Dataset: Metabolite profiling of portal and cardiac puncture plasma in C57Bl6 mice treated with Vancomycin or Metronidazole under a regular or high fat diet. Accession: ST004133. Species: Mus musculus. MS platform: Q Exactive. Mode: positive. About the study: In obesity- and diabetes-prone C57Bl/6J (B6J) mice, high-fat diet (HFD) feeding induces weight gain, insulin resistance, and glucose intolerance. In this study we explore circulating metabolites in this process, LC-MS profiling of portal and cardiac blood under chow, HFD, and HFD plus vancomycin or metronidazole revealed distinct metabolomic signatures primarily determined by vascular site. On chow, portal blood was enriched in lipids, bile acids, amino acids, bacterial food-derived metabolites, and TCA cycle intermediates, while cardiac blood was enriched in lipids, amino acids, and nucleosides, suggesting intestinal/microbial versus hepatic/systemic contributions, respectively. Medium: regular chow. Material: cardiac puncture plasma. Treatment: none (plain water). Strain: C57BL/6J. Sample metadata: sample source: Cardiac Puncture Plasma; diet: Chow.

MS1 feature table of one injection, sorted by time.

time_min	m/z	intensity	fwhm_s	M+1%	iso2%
7.69	212.850	2.3e6	4	-	-
7.69	214.848	5.3e5	4	-	-
7.69	510.780	3.1e5	5	-	-
7.69	176.893	2.5e5	5	-	-
7.69	442.793	1.4e6	4	8	34
7.69	528.752	4.9e5	4	-	-
7.69	360.829	4.0e5	5	-	-
7.69	464.198	2.7e5	3	51	-
7.69	464.733	2.1e5	2	-	-
7.69	166.950	2.0e5	4	-	-
7.70	296.811	5.7e5	3	-	-
7.70	126.920	3.5e5	4	-	-
7.70	694.673	3.4e5	3	-	-
7.70	79.989	3.4e5	4	-	-
7.70	612.711	2.8e5	3	-	-
7.70	374.805	2.0e6	3	-	-
7.70	358.832	1.5e6	4	-	-
7.70	276.869	1.4e6	5	-	-
7.70	252.044	9.1e5	4	11	9
7.70	294.841	7.9e5	3	-	-
7.70	376.803	7.6e5	3	-	-
7.70	626.687	6.7e5	3	-	-
7.70	710.647	5.5e5	2	8	61
7.70	610.713	4.4e5	4	-	-
7.70	580.275	4.3e5	4	38	-
7.70	380.771	3.6e5	3	-	-
7.70	778.633	2.7e5	2	-	-
7.70	696.672	2.5e5	2	-	-
7.71	542.728	2.3e6	3	8	59
7.71	526.754	1.1e6	3	8	-
7.71	628.685	4.4e5	2	-	-
7.71	210.881	3.4e5	4	-	-
7.71	546.724	2.8e5	3	-	-
7.71	794.608	2.8e5	2	-	-
7.71	462.763	2.6e5	2	-	-
7.71	690.250	8.2e5	3	37	16
7.71	774.210	2.2e5	3	37	-
7.71	796.605	1.8e5	2	-	-
7.71	560.289	6.4e5	2	36	-
7.71	586.323	4.0e5	4	-	-
7.71	254.159	2.2e5	4	-	-
7.72	726.212	4.3e5	3	30	12
7.72	293.846	2.4e5	3	-	-
7.72	730.243	1.4e6	3	30	26
7.72	642.251	1.4e6	3	27	11
7.73	630.309	9.2e5	4	28	15
7.73	548.369	6.5e5	4	32	-
7.73	798.229	2.4e5	2	-	-
7.73	86.096	1.7e6	5	3	-
7.74	148.059	1.4e6	1	-	-
7.74	618.252	8.4e5	3	37	24
7.74	130.085	5.1e5	2	-	-
7.74	130.122	4.9e5	5	-	-
7.74	363.897	4.8e5	3	-	-
7.74	714.269	4.6e5	4	-	-
7.74	184.072	4.0e5	5	-	-
7.74	279.936	7.9e5	3	-	-
7.74	330.109	3.3e5	4	-	-
7.74	131.090	2.8e5	3	-	-
7.74	196.979	2.5e5	3	-	-
7.74	702.212	2.3e5	3	-	-
7.74	365.895	2.0e5	2	-	-
7.75	197.974	8.0e5	3	-	-
7.75	666.252	6.2e5	3	35	25
7.75	650.278	2.6e5	3	42	-
7.75	261.926	2.3e5	2	-	-
7.75	750.210	1.9e5	2	-	-
7.75	556.276	2.0e5	2	-	-
7.75	728.226	1.8e5	2	-	-
7.75	102.054	1.8e6	2	6	-
7.75	584.309	1.8e6	4	31	-
7.75	644.268	7.7e5	3	29	-
7.75	223.971	4.7e5	2	-	-
7.75	347.923	4.0e5	3	-	-
7.75	247.127	3.0e5	3	-	-
7.75	207.205	2.0e5	7	-	-
7.75	506.355	1.9e5	1	-	-
7.76	719.335	2.1e5	3	-	-
7.76	180.002	2.4e6	4	5	8
7.76	130.049	5.8e5	4	-	-
7.76	263.963	4.0e5	3	-	-
7.76	331.949	2.3e5	2	-	-
7.77	549.312	4.7e5	4	-	-
7.77	207.997	2.8e5	3	-	-
7.77	717.319	2.1e5	2	-	-
7.77	74.060	1.3e6	4	-	-
7.77	566.317	1.1e6	4	29	-
7.77	337.015	1.8e5	2	-	-
7.78	158.921	2.8e5	5	-	-
7.78	130.586	1.8e5	2	-	-
7.78	102.054	2.1e6	2	-	-
7.78	548.308	1.5e6	3	-	-
7.78	164.028	5.6e5	3	-	-
7.78	628.294	5.0e5	3	30	-
7.78	282.118	3.3e5	3	-	-
7.78	104.070	3.3e5	4	-	-
7.78	758.561	1.9e5	4	-	-
7.79	90.976	3.1e5	6	-	-
7.79	376.205	1.8e5	3	64	-
7.79	580.275	1.2e6	3	30	-
